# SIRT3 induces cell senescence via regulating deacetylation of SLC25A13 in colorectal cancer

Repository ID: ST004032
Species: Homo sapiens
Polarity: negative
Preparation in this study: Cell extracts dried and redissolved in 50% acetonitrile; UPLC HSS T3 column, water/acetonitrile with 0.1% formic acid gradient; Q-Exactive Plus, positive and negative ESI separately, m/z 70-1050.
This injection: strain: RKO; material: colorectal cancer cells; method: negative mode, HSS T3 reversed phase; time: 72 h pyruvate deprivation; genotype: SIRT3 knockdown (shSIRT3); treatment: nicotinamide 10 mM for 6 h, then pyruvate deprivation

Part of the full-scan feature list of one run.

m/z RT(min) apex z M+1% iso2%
336.0859 2.03 1.9e5 - - -
966.0663 2.03 1.7e5 - - -
354.0598 2.05 1.6e6 1 15 -
643.1681 2.05 9.7e5 1 33 -
96.8360 2.05 7.7e5 - - -
254.0770 2.05 6.3e5 - - -
483.0327 2.05 5.2e5 - - -
394.9630 2.05 4.1e5 - - -
629.1258 2.05 3.6e5 - - -
675.1192 2.05 3.5e5 - - -
691.0585 2.05 3.5e5 1 22 -
357.9992 2.05 3.5e5 - - -
665.1500 2.05 2.5e5 - - -
248.0221 2.05 2.3e5 - - -
698.0522 2.05 2.0e5 - - -
404.0418 2.07 2.0e6 1 12 -
304.0595 2.07 1.6e6 - - -
322.0701 2.07 1.2e6 - - -
129.0174 2.07 1.2e6 - - -
336.0496 2.07 1.1e6 - - -
288.0646 2.07 1.0e6 - - -
363.9905 2.07 8.3e5 - - -
657.1214 2.07 6.8e5 1 30 -
396.0698 2.07 6.3e5 - - -
260.0696 2.07 4.7e5 - - -
920.2412 2.07 4.6e5 - - -
651.1117 2.07 4.5e5 - - -
406.0001 2.07 4.4e5 - - -
942.2213 2.07 4.1e5 1 27 -
370.0542 2.07 4.1e5 - - -
664.0746 2.07 4.1e5 - - -
974.1584 2.07 3.6e5 1 32 68
733.1109 2.07 3.0e5 - - -
400.9969 2.07 3.0e5 - - -
711.1348 2.07 2.6e5 - - -
448.9814 2.07 2.4e5 - - -
308.0559 2.07 2.3e5 - - -
335.0650 2.07 1.9e5 - - -
426.9448 2.07 1.9e5 - - -
134.0453 2.08 1.8e6 - - -
447.0027 2.08 1.0e6 - - -
354.9923 2.08 8.5e5 1 11 -
305.0857 2.08 6.9e5 - - -
422.0858 2.08 6.7e5 - - -
369.0702 2.08 6.0e5 - - -
418.0522 2.08 4.8e5 - - -
996.1394 2.08 4.2e5 - - -
320.0544 2.08 3.1e5 - - -
665.0815 2.08 3.0e5 - - -
192.0214 2.08 2.9e5 - - -
160.0055 2.08 2.6e5 - - -
636.0706 2.08 2.6e5 - - -
260.0878 2.08 2.0e5 - - -
204.0499 2.08 1.9e5 - - -
708.0804 2.08 1.8e5 - - -
261.0716 2.10 1.2e6 1 8 -
450.9972 2.10 1.0e6 - - -
689.0587 2.10 7.7e5 1 38 -
344.0310 2.10 7.5e5 - - -
935.1366 2.10 7.0e5 1 38 16
671.0729 2.10 6.4e5 - - -
390.0375 2.10 5.2e5 - - -
330.0528 2.10 5.0e5 - - -
228.0976 2.10 4.8e5 - - -
404.9919 2.10 3.9e5 - - -
662.0741 2.10 3.6e5 - - -
669.1317 2.10 3.1e5 - - -
118.0279 2.10 3.1e5 - - -
210.0868 2.10 3.0e5 - - -
392.0331 2.10 2.8e5 - - -
967.0718 2.10 2.8e5 - - -
293.0435 2.10 2.5e5 - - -
318.0936 2.10 2.4e5 - - -
439.0944 2.10 2.3e5 - - -
973.1518 2.10 2.1e5 - - -
321.0629 2.10 2.0e5 - - -
330.0615 2.10 2.0e5 - - -
395.9707 2.12 1.3e6 - - -
201.1116 2.12 2.2e5 - - -
436.9738 2.12 2.1e5 - - -
765.0523 2.12 2.0e5 - - -
449.0015 2.12 2.0e5 - - -
423.0027 2.12 1.7e5 - - -
101.0225 2.13 1.9e6 - - -
91.0018 2.13 1.6e6 - - -
397.9681 2.13 6.5e5 - - -
482.5295 2.13 4.9e5 - - -
913.1538 2.13 3.5e5 - - -
128.9576 2.13 3.5e5 - - -
302.0978 2.13 1.9e5 - - -
96.8355 2.16 4.6e5 - - -
188.9315 2.16 2.7e5 - - -
90.9316 2.16 2.1e5 - - -
204.0862 2.16 1.7e5 - - -
307.8547 2.18 4.0e5 - - -
336.0590 2.18 3.6e5 - - -
134.8631 2.18 3.1e5 - - -
187.9402 2.18 3.0e5 - - -
157.0099 2.18 2.4e5 - - -
164.9553 2.18 2.4e5 - - -
